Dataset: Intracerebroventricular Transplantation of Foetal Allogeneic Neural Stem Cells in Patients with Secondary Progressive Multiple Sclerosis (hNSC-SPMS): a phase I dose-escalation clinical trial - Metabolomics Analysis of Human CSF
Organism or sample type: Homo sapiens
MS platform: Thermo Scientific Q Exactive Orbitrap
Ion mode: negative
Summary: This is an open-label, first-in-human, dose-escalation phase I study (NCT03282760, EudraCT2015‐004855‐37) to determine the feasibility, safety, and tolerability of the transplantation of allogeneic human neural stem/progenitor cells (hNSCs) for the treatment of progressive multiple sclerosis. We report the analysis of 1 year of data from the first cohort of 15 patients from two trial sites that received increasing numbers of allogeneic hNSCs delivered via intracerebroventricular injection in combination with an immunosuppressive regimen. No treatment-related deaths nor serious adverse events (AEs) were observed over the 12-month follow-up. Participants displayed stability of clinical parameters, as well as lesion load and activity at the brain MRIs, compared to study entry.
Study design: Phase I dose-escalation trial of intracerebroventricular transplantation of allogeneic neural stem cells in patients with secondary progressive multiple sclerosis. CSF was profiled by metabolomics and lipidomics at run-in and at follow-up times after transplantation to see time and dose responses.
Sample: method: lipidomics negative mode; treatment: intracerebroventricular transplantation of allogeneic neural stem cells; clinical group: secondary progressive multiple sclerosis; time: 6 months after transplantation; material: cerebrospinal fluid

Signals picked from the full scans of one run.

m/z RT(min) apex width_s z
197.930 4.69 1.3e4 35 -
205.997 4.69 1.0e4 38 -
193.854 4.69 9.0e3 20 -
243.135 4.69 8.3e3 13 -
192.958 4.70 1.1e5 31 -
176.980 4.70 9.6e4 33 1
219.977 4.70 8.8e4 30 -
334.970 4.70 3.9e4 4 -
194.955 4.70 3.4e4 32 -
524.112 4.70 2.1e4 30 -
336.968 4.70 2.0e4 3 -
393.963 4.70 2.0e4 4 -
192.994 4.70 1.9e4 30 -
205.961 4.70 1.9e4 14 -
350.948 4.70 1.6e4 3 -
346.012 4.70 1.6e4 5 -
172.993 4.70 1.5e4 7 -
162.965 4.70 1.5e4 33 -
330.984 4.70 1.4e4 4 -
167.834 4.70 1.2e4 43 -
377.967 4.70 1.1e4 3 -
320.990 4.70 1.1e4 2 -
347.974 4.70 1.0e4 7 -
374.993 4.71 9.5e4 3 -
344.999 4.71 6.9e4 3 1
204.000 4.71 6.7e4 30 -
329.022 4.71 4.2e4 3 1
157.035 4.71 3.5e4 6 -
174.992 4.71 2.9e4 4 -
361.990 4.71 2.5e4 3 -
377.986 4.71 2.5e4 4 -
394.982 4.71 2.4e4 3 -
360.977 4.71 2.2e4 3 -
501.027 4.71 1.9e4 2 -
171.014 4.71 1.2e4 4 -
212.948 4.71 1.2e4 3 -
364.989 4.71 1.2e4 2 -
220.996 4.72 6.0e4 5 -
376.988 4.72 3.6e4 4 -
441.018 4.72 3.4e4 3 -
379.004 4.72 3.0e4 3 1
222.977 4.72 2.7e4 4 -
392.966 4.72 2.4e4 4 -
425.041 4.72 2.4e4 3 -
378.984 4.72 2.4e4 3 -
456.996 4.72 1.8e4 2 -
258.984 4.72 1.4e4 3 -
476.985 4.72 1.2e4 2 -
279.076 4.72 1.2e4 3 -
299.007 4.72 1.2e5 3 -
238.990 4.72 4.7e4 4 -
237.992 4.72 4.0e4 4 -
269.013 4.72 4.0e4 3 -
303.023 4.72 3.3e4 3 -
178.950 4.72 3.1e4 2 -
318.994 4.72 2.7e4 4 -
284.991 4.72 2.6e4 3 -
194.981 4.72 2.4e4 4 -
254.949 4.72 2.3e4 3 -
286.001 4.72 1.6e4 19 -
386.984 4.72 1.3e4 2 -
220.960 4.72 1.3e4 2 -
366.994 4.72 1.3e4 2 -
301.981 4.72 1.2e4 2 -
259.122 4.72 1.2e4 5 -
237.950 4.72 1.1e4 26 -
352.933 4.72 1.0e4 2 -
232.998 4.72 9.4e3 3 -
240.969 4.72 8.5e3 6 -
365.032 4.73 6.3e4 2 -
381.011 4.73 4.0e4 3 -
400.999 4.73 3.6e4 2 -
238.892 4.73 3.3e4 4 -
325.017 4.73 3.0e4 2 -
447.035 4.73 2.5e4 3 -
260.954 4.73 2.5e4 2 -
161.010 4.73 2.5e4 3 -
174.954 4.73 2.1e4 29 -
351.017 4.73 1.9e4 3 -
194.928 4.73 1.9e4 2 -
243.014 4.73 1.8e4 2 -
271.941 4.73 1.7e4 4 -
463.013 4.73 1.7e4 3 -
260.874 4.73 1.6e4 2 -
407.020 4.73 1.6e4 6 -
215.005 4.73 1.6e4 3 -
190.985 4.73 1.5e4 5 -
127.000 4.73 1.5e4 3 -
276.932 4.73 1.5e4 2 -
341.109 4.73 1.5e4 4 -
196.994 4.73 1.2e4 2 -
373.011 4.73 1.1e4 5 -
176.949 4.73 8.5e3 2 -
305.023 4.74 7.1e4 31 -
387.027 4.74 5.5e4 31 -
141.052 4.74 5.3e4 9 -
316.979 4.74 3.6e4 3 -
238.969 4.74 2.9e4 14 -
282.949 4.74 2.4e4 5 -
398.982 4.74 2.4e4 2 -
345.016 4.74 1.9e4 12 -
317.977 4.74 1.9e4 4 -
172.957 4.74 1.8e4 3 -
291.008 4.74 1.7e4 3 -
137.027 4.74 1.4e4 49 -
318.974 4.74 1.3e4 2 -
480.986 4.74 1.2e4 4 -
327.193 4.74 9.2e3 9 -
181.009 4.74 9.1e3 4 -
231.090 4.74 9.0e3 11 -
272.151 4.75 1.1e4 6 -
249.124 4.75 7.2e3 5 -
159.077 4.75 6.6e3 2 -
313.178 4.75 6.5e3 3 -
159.975 4.75 3.0e4 39 -
431.033 4.75 9.9e3 15 -
160.973 4.75 7.8e3 11 -
199.097 4.75 7.6e3 4 -
238.145 4.75 7.4e3 12 -
214.108 4.75 7.3e3 4 -
130.086 4.75 6.9e3 4 -
341.208 4.76 8.4e3 10 -
264.136 4.76 8.3e3 6 -
159.978 4.76 8.1e3 16 -
240.136 4.76 7.8e3 4 -
240.124 4.76 7.3e3 2 -
253.120 4.76 7.2e3 4 -
286.203 4.76 6.8e3 3 -
278.151 4.76 6.6e3 3 -
224.148 4.76 6.4e3 3 -
237.161 4.76 6.2e3 4 -
231.143 4.77 1.1e4 18 -
543.120 4.77 9.7e3 8 -
448.083 4.77 6.7e3 8 -
310.178 4.77 6.4e3 3 -
263.140 4.78 7.2e3 4 -
171.066 4.78 7.2e3 5 -
238.120 4.78 6.4e3 3 -
216.114 4.78 6.3e3 3 -
300.044 4.78 1.2e4 19 -
747.137 4.78 8.7e3 12 -
597.100 4.78 8.2e3 9 -
450.980 4.78 6.1e3 5 -
803.160 4.78 5.5e3 3 -
427.019 4.79 8.4e3 4 -
449.062 4.79 8.4e3 10 -
438.822 4.79 8.0e3 11 -
207.088 4.79 7.3e3 4 -
256.866 4.79 7.0e3 9 -
250.145 4.79 6.8e3 13 -
301.006 4.79 6.8e3 9 -
229.109 4.79 6.1e3 3 -
317.073 4.79 6.0e3 5 -
185.911 4.79 4.9e3 4 -
524.081 4.80 1.8e4 7 -
135.047 4.80 1.5e4 9 -
223.120 4.80 9.0e3 8 -
222.114 4.80 7.8e3 4 -
227.029 4.80 7.4e3 6 -
581.104 4.80 2.3e4 10 -
595.101 4.80 2.3e4 12 -
434.218 4.80 1.1e4 17 -
583.102 4.80 9.5e3 6 -
176.858 4.80 8.7e3 8 -
491.090 4.80 7.3e3 4 -
655.123 4.80 7.0e3 2 -
525.133 4.80 6.8e3 6 -
314.969 4.80 6.3e3 3 -
328.985 4.81 2.7e4 13 -
232.061 4.81 1.1e4 14 -
655.159 4.81 9.5e3 8 -
450.044 4.81 9.3e3 7 -
243.053 4.81 9.3e3 12 -
150.988 4.81 9.0e3 9 -
337.236 4.81 6.9e3 3 -
211.170 4.81 6.1e3 6 -
141.091 4.81 5.1e3 4 -
671.100 4.82 4.8e4 8 1
411.024 4.82 1.2e4 7 -
352.982 4.82 9.2e3 8 -
1279.997 4.82 7.6e3 4 -
377.004 4.82 7.6e3 6 -
232.109 4.82 7.2e3 6 -
417.323 4.82 6.9e3 3 -
223.375 4.82 2.2e4 3 -
247.018 4.82 1.8e4 11 -
375.042 4.82 1.6e4 14 -
222.684 4.82 1.3e4 4 -
611.133 4.82 1.2e4 8 -
376.907 4.82 9.5e3 10 -
239.202 4.82 8.8e3 14 -
239.446 4.82 8.4e3 3 -
492.991 4.82 7.9e3 8 -
331.959 4.82 7.6e3 3 -
179.056 4.82 7.6e3 6 -
669.121 4.82 7.4e3 13 -
267.197 4.82 6.5e3 3 -
368.977 4.82 5.7e3 10 -
449.044 4.83 2.1e4 6 -
582.105 4.83 1.3e4 8 -
242.061 4.83 9.2e3 7 -
186.157 4.83 7.8e3 12 -
227.129 4.83 7.1e3 11 -
525.078 4.83 6.5e3 3 -
274.156 4.83 5.8e3 5 -
389.291 4.84 3.1e4 9 1
433.121 4.84 1.1e4 13 -
434.949 4.84 1.1e4 12 -
507.085 4.84 8.9e3 13 -
165.018 4.84 5.9e3 6 -
280.167 4.85 7.3e3 3 -
179.859 4.85 6.5e3 6 -
283.228 4.85 6.7e3 12 -
232.155 4.85 6.6e3 9 -
270.979 4.85 5.9e3 4 -
184.108 4.85 5.0e3 4 -
215.165 4.86 6.6e3 5 -
169.123 4.86 6.1e3 4 -
299.259 4.87 7.8e3 11 -
473.218 4.87 6.8e3 6 -
138.066 4.87 6.5e3 6 -
277.156 4.87 5.8e3 3 -
199.097 4.87 7.0e3 6 -
249.136 4.87 6.9e3 3 -
254.221 4.88 8.0e3 11 -
172.142 4.89 6.7e3 10 -
274.863 4.89 6.6e3 4 -
581.141 4.89 6.5e3 3 -
184.134 4.90 8.0e3 11 -
136.039 4.90 5.7e3 5 -
334.897 4.90 7.4e3 7 -
223.082 4.90 6.2e3 2 -
196.901 4.91 1.0e4 11 -
130.086 4.91 6.9e3 5 -
289.949 4.93 6.3e3 3 -
201.124 4.95 5.6e3 3 -
213.113 4.95 6.0e3 7 -
240.124 4.96 7.4e3 8 -
229.119 4.96 5.1e3 5 -
243.135 4.97 8.2e3 5 -
224.104 4.97 6.4e3 3 -
237.161 4.97 6.1e3 2 -
